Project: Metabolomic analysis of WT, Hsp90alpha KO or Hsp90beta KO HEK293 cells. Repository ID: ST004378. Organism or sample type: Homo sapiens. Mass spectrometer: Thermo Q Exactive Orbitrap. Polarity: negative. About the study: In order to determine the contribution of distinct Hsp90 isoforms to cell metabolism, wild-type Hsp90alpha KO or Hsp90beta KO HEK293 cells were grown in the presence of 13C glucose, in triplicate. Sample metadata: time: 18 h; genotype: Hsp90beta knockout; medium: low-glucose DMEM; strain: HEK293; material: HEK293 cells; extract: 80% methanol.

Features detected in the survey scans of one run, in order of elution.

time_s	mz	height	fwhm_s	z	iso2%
512	187.109	6.1e4	15	-	-
512	371.143	5.6e4	9	-	-
512	198.071	4.5e4	11	-	-
512	178.973	3.5e4	6	-	-
514	196.074	1.4e5	12	-	-
514	302.122	1.1e5	10	-	-
514	307.151	6.6e4	22	-	-
514	223.093	5.6e4	10	-	-
514	492.196	5.1e4	12	-	-
514	219.098	3.6e4	10	-	-
515	146.082	5.2e5	12	1	-
515	180.034	2.6e5	19	-	-
515	413.094	6.3e4	17	-	-
515	206.103	6.0e4	15	-	-
515	245.043	4.7e4	16	-	-
515	168.030	4.5e4	21	-	-
515	218.140	4.0e4	9	-	-
515	225.062	3.4e4	30	-	-
515	141.011	3.2e4	15	-	-
516	314.119	1.5e5	14	-	-
516	423.175	8.0e4	12	-	-
516	179.046	5.7e4	120	-	-
516	209.067	3.3e4	16	-	-
517	281.108	2.7e5	7	1	-
517	130.061	6.6e4	6	-	-
517	223.050	6.4e4	22	-	-
517	97.029	3.6e4	85	-	-
519	187.072	4.8e5	13	1	-
519	341.171	3.3e5	11	1	-
519	263.097	2.5e5	11	-	-
519	343.187	2.4e5	6	1	-
519	412.209	7.0e4	6	-	-
519	208.119	5.3e4	6	-	-
519	204.124	5.1e4	12	-	-
519	399.130	4.2e4	13	-	-
519	119.031	4.1e4	15	-	-
520	331.091	2.8e5	16	1	-
520	464.240	1.2e5	7	1	-
520	319.143	1.1e5	9	-	-
520	346.162	4.8e4	6	-	-
520	356.120	4.4e4	20	-	-
520	544.227	4.4e4	10	-	-
521	360.130	2.1e5	10	-	-
521	221.053	1.8e5	22	-	-
521	325.177	9.2e4	10	-	-
521	71.014	7.7e4	23	-	-
521	185.057	7.0e4	33	-	-
521	220.996	6.0e4	70	-	-
521	407.077	5.6e4	17	-	-
521	430.219	5.3e4	6	-	-
521	225.055	4.5e4	13	-	-
521	105.038	3.5e4	7	-	-
521	114.003	3.3e4	94	-	-
521	234.976	3.3e4	46	-	-
521	219.007	3.2e4	47	-	-
522	238.025	2.6e5	21	-	-
522	265.044	1.8e5	12	-	-
522	332.129	1.6e5	16	-	-
522	420.059	1.4e5	21	-	-
522	242.052	1.3e5	17	-	-
522	163.040	1.2e5	19	-	-
522	146.051	8.9e4	17	-	-
522	278.043	7.5e4	19	-	-
522	202.048	7.4e4	20	-	-
522	399.096	6.8e4	9	-	-
522	441.081	5.5e4	10	-	-
522	248.072	5.2e4	16	-	-
522	167.065	5.1e4	17	-	-
522	586.180	4.2e4	7	-	-
522	119.025	3.3e4	73	-	-
522	125.044	3.2e4	70	-	-
523	185.076	1.6e5	18	-	-
523	405.104	1.4e5	16	-	-
523	240.022	1.0e5	15	-	-
523	361.141	9.3e4	9	-	-
523	323.080	7.2e4	15	-	-
523	216.043	5.6e4	14	-	-
523	300.025	5.5e4	19	-	-
523	564.186	4.1e4	6	-	-
523	261.059	4.0e4	18	-	-
525	338.056	3.4e5	17	1	-
525	425.088	9.4e4	12	-	-
525	119.039	5.5e4	84	-	-
525	124.991	5.4e4	25	-	-
525	366.150	5.2e4	14	-	-
525	580.163	5.1e4	5	-	-
525	541.111	4.7e4	12	-	-
525	407.060	4.2e4	10	-	-
525	70.030	3.4e4	14	-	-
525	324.075	3.3e4	14	-	-
525	150.019	3.3e4	48	-	-
526	74.025	4.4e5	19	-	-
526	204.004	3.3e5	17	-	-
526	155.002	2.4e5	10	-	-
526	344.072	1.9e5	24	1	-
526	459.108	9.8e4	12	-	-
526	104.035	9.7e4	21	-	-
526	147.043	9.4e4	15	-	-
526	181.063	7.8e4	12	-	-
526	443.131	7.7e4	12	1	-
526	278.035	7.1e4	15	-	-
526	180.056	6.2e4	14	-	-
526	404.081	6.0e4	21	-	-
526	130.060	5.7e4	9	-	-
526	552.157	5.6e4	7	-	-
526	84.045	5.3e4	20	-	-
526	391.154	4.7e4	15	-	-
526	518.136	3.9e4	6	-	-
526	162.056	3.9e4	106	-	-
527	293.099	2.5e5	10	1	-
527	322.078	2.4e5	19	-	-
527	149.056	1.3e5	16	-	-
527	206.001	1.1e5	15	-	-
527	171.077	1.1e5	19	-	-
527	284.051	7.4e4	25	-	-
527	266.004	6.5e4	15	-	-
527	244.023	5.1e4	15	-	-
527	248.054	4.3e4	26	-	-
528	203.067	2.8e5	14	-	-
528	144.030	2.0e5	37	-	-
528	288.057	1.1e5	15	-	-
528	431.104	1.0e5	12	-	-
528	256.094	4.2e4	11	-	-
528	491.113	3.8e4	11	-	-
528	244.014	3.4e4	10	-	-
530	202.026	1.7e5	63	-	-
530	409.110	7.1e4	10	-	-
530	507.090	5.2e4	12	-	-
530	391.067	4.5e4	9	-	-
530	320.028	4.3e4	26	-	-
530	211.134	3.8e4	102	-	-
530	397.084	3.4e4	10	-	-
530	297.108	3.4e4	43	-	-
531	304.035	2.4e5	15	1	-
531	168.027	1.0e5	14	-	-
531	392.168	7.3e4	14	-	-
531	250.031	7.3e4	15	-	-
531	344.060	3.6e4	17	-	-
532	310.052	1.1e5	15	-	-
532	386.038	9.7e4	13	-	-
532	370.060	6.5e4	14	-	-
533	304.090	3.8e4	10	-	-
533	366.054	3.5e4	23	-	-
535	321.153	6.8e4	58	-	-
535	468.041	3.5e4	8	-	-
536	187.010	7.0e4	49	-	-
536	119.030	5.0e4	54	-	-
537	174.992	2.8e5	42	-	-
537	189.040	1.1e5	17	-	-
537	374.992	6.7e4	33	-	-
539	359.015	1.1e5	32	-	-
539	168.078	1.0e5	12	-	-
539	132.982	7.1e4	40	-	-
539	140.010	4.0e4	62	-	-
539	126.936	3.4e4	35	-	-
540	334.145	5.3e4	12	-	-
540	441.018	4.7e4	28	-	-
540	456.995	3.4e4	28	-	-
541	239.040	3.1e5	14	1	-
541	155.046	2.7e5	30	-	-
541	102.056	2.2e5	25	-	-
541	321.043	9.7e4	13	-	-
541	233.078	8.1e4	12	-	-
541	214.996	8.1e4	16	-	-
541	328.125	6.5e4	16	-	-
541	315.026	4.9e4	14	-	-
541	381.051	3.7e4	13	-	-
541	397.029	3.7e4	12	-	-
541	259.059	3.5e4	13	-	-
541	343.037	3.5e4	31	-	-
542	299.006	4.3e5	40	1	-
542	283.028	3.1e5	39	1	-
542	173.093	1.9e5	13	-	-
542	381.009	1.5e5	37	-	-
542	186.113	1.3e5	22	-	-
542	114.031	7.0e4	16	-	-
542	201.088	5.1e4	13	-	-
542	193.013	3.8e4	12	-	-
542	255.096	3.5e4	13	-	-
542	242.014	3.4e4	16	-	-
544	230.103	3.5e5	17	1	-
544	225.066	1.9e5	14	-	-
544	313.114	6.9e4	12	-	-
544	274.962	6.8e4	36	-	-
544	192.034	6.4e4	33	-	-
544	253.093	5.6e4	16	-	-
544	296.998	3.5e4	12	-	-
544	222.065	3.4e4	14	-	-
544	97.004	3.3e4	14	-	-
545	192.958	1.6e5	45	-	-
545	365.031	1.3e5	36	1	-
545	145.062	9.7e4	14	-	-
545	247.113	7.5e4	13	-	-
545	178.978	4.5e4	63	-	-
545	376.118	3.6e4	12	-	-
546	186.088	1.1e5	14	-	-
546	258.984	5.7e4	35	-	-
546	166.054	4.6e4	65	-	-
546	338.998	3.9e4	31	-	-
546	323.096	3.8e4	16	-	-
546	246.109	3.7e4	13	-	-
546	236.992	3.7e4	44	-	-
546	352.104	3.6e4	35	-	-
548	244.067	1.5e5	21	-	-
548	241.093	1.0e5	19	-	-
548	250.087	9.6e4	14	-	-
548	176.981	8.8e4	46	-	-
548	194.956	5.8e4	42	-	-
548	463.012	5.0e4	34	-	-
548	356.965	4.0e4	32	-	-
548	158.910	3.8e4	21	-	-
548	155.035	3.4e4	84	-	-
549	195.044	8.1e4	19	-	-
549	130.061	7.2e4	35	-	-
549	119.031	3.5e4	13	-	-
550	157.025	2.8e5	17	1	-
550	173.057	1.0e5	14	-	-
550	256.996	6.5e4	34	-	-
551	134.895	6.3e4	30	-	-
551	204.970	4.6e4	34	-	-
551	285.026	4.3e4	43	-	-
551	378.152	3.7e4	19	-	-
551	387.026	3.5e4	30	-	-
553	386.124	8.8e4	16	-	-
553	246.981	7.9e4	35	-	-
553	263.012	6.4e4	35	-	-
553	205.083	5.9e4	13	-	-
553	219.977	4.9e4	36	-	-
553	447.034	4.5e4	34	-	-
553	244.113	3.5e4	37	-	-
554	388.131	3.0e5	16	1	-
554	465.117	1.9e5	16	1	-
554	143.991	1.2e5	32	-	-
554	181.009	9.6e4	36	-	-
554	419.091	6.7e4	17	-	-
554	441.073	6.4e4	16	-	-
554	387.128	5.0e4	16	-	-
554	547.122	4.5e4	13	-	-
554	470.134	4.0e4	18	-	-
554	405.097	3.6e4	14	-	-
555	99.006	1.8e5	37	-	-
555	119.947	5.0e4	41	-	-
558	175.072	1.5e5	14	-	-
558	89.027	4.6e4	13	-	-
558	119.031	4.5e4	22	-	-
558	227.104	3.4e4	51	-	-
559	306.050	6.8e4	13	-	-
559	260.975	4.1e4	27	-	-
559	346.117	3.2e4	9	-	-
561	152.996	9.4e4	14	-	-
561	249.016	7.4e4	13	-	-
561	388.053	5.6e4	10	-	-
561	223.994	5.2e4	13	-	-
561	206.067	4.1e4	13	-	-
561	351.066	4.0e4	8	-	-
561	283.997	3.9e4	12	-	-
561	204.031	3.8e4	19	-	-
561	304.000	3.6e4	10	-	-
561	268.024	3.3e4	8	-	-
562	181.029	4.7e5	13	-	-
562	221.997	1.3e5	13	-	-
562	322.028	1.0e5	13	-	-
562	194.906	4.9e4	21	-	-
562	117.929	4.2e4	32	-	-
563	246.042	5.2e5	13	1	-
563	116.929	4.0e5	36	-	-
563	328.045	1.3e5	13	-	-
563	178.973	1.2e5	33	-	-
563	404.031	6.3e4	12	-	-
563	410.048	4.1e4	10	-	-
563	262.015	3.5e4	10	-	-
563	486.034	3.2e4	6	-	-
564	223.020	3.9e5	40	-	-
564	156.991	1.5e5	524	-	-
564	305.023	1.2e5	36	-	-
564	232.094	7.0e4	14	-	-
564	198.975	6.2e4	31	-	-
564	156.027	4.2e4	10	-	-
564	92.928	3.2e4	32	-	-
566	116.972	2.8e5	36	-	-
566	118.970	9.2e4	35	-	-
566	267.079	8.9e4	11	-	-
566	143.024	8.2e4	13	-	-
566	259.130	6.1e4	22	-	-
566	327.088	6.0e4	11	-	-
566	321.080	5.2e4	10	-	-
566	252.066	5.2e4	17	-	-
566	154.928	4.4e4	15	-	-
566	141.011	3.4e4	13	-	-
566	261.059	3.4e4	9	-	-
567	217.030	5.2e5	15	1	-
567	220.049	2.5e5	15	-	-
567	242.052	1.8e5	17	-	-
567	327.100	1.4e5	11	-	-
567	187.097	1.1e5	37	-	-
567	216.036	1.1e5	14	-	-
567	283.053	9.0e4	13	-	-
567	277.033	4.2e4	10	-	-
568	205.051	3.6e4	9	-	-
568	158.910	3.3e4	11	-	-
569	118.041	4.9e5	29	-	-
569	155.002	3.4e5	63	-	-
569	74.024	1.8e5	20	-	-
569	136.052	1.5e5	26	-	-
569	317.090	1.0e5	9	-	-
569	398.120	1.0e5	7	-	-
569	370.054	9.3e4	7	-	-
569	231.082	6.8e4	23	-	-
569	354.075	4.1e4	14	-	-
569	376.071	4.0e4	5	-	-
571	350.122	3.6e5	15	-	-
571	294.069	2.4e5	9	-	-
571	234.047	5.9e4	9	-	-
571	253.009	5.4e4	7	-	-
571	270.024	4.3e4	7	-	-
571	264.007	3.2e4	6	-	-
572	188.021	4.6e5	27	-	-
572	288.051	1.8e5	13	-	-
572	344.102	1.5e5	15	-	-
572	190.018	1.4e5	23	-	-
572	365.116	1.2e5	9	-	-
572	250.021	9.4e4	12	-	-
572	272.074	9.0e4	16	-	-
572	379.146	5.8e4	10	-	-
572	305.095	3.9e4	9	-	-
572	240.081	3.4e4	40	-	-
573	149.045	4.9e5	11	1	-
573	211.039	1.4e5	10	-	-
573	283.103	1.0e5	11	-	-
573	469.168	8.4e4	7	-	-
573	341.072	6.3e4	17	-	-
573	319.091	5.1e4	13	-	-
573	291.103	3.2e4	5	-	-
574	310.114	4.0e5	10	1	-
574	211.084	2.7e5	11	-	-
574	292.072	2.2e5	15	-	-
574	215.040	1.8e5	13	-	-
574	408.162	1.5e5	11	-	-
574	152.044	1.4e5	13	-	-
574	343.122	8.2e4	12	-	-
574	671.291	6.2e4	10	-	-
574	390.175	5.6e4	11	-	-
574	225.062	5.2e4	44	-	-
574	203.104	4.9e4	17	-	-
574	373.125	4.8e4	13	-	-
574	428.215	4.7e4	12	-	-
574	314.119	4.5e4	15	-	-
574	567.237	4.3e4	7	-	-
574	171.041	3.9e4	100	-	-
574	217.119	3.7e4	11	-	-
576	105.019	3.7e5	22	-	-
576	436.165	2.0e5	17	1	-
576	139.984	1.7e5	12	-	-
576	299.087	1.2e5	16	-	-
576	319.126	1.2e5	15	-	-
576	540.217	1.1e5	11	-	-
576	302.101	1.0e5	15	-	-
576	108.029	7.1e4	13	-	-
576	315.131	6.3e4	11	-	-
576	554.213	4.6e4	13	-	-
577	315.142	1.2e5	20	-	-
577	226.058	1.0e5	13	-	-
577	359.099	9.6e4	13	-	-
577	518.234	6.9e4	10	-	-
577	213.026	4.3e4	42	-	-
577	780.386	4.0e4	8	-	-
577	220.082	3.9e4	21	-	-
577	450.159	3.8e4	20	-	-
577	172.061	3.3e4	58	-	-
578	649.309	1.4e5	11	1	-
578	545.253	1.3e5	13	-	-
578	676.331	1.2e5	13	1	-
578	414.170	8.2e4	12	-	-
578	119.031	4.8e4	11	-	-
578	284.110	4.6e4	13	-	-
578	911.460	4.2e4	8	-	-
579	523.270	1.6e5	12	1	-
579	170.046	5.5e4	19	-	-
579	243.083	4.6e4	11	-	-
579	189.088	4.6e4	12	-	-
579	209.067	4.1e4	11	-	-
579	222.098	3.7e4	13	-	-
579	234.158	3.6e4	85	-	-
579	101.036	3.6e4	65	-	-
580	654.346	3.3e5	11	1	-
580	131.059	2.1e5	13	-	-
580	785.423	2.0e5	11	1	-
580	430.147	1.1e5	12	-	-
580	414.183	4.7e4	11	-	-
580	150.056	4.2e4	94	-	-
580	583.201	3.3e4	8	-	-
582	212.024	1.0e5	12	-	-
582	916.498	7.9e4	11	1	-
582	807.405	6.9e4	11	-	-
582	299.105	5.9e4	20	-	-
582	262.128	4.0e4	10	-	-
582	169.050	3.3e4	83	-	-
583	166.039	3.6e5	22	-	-
583	284.098	4.6e4	5	-	-
583	165.067	4.1e4	118	-	-
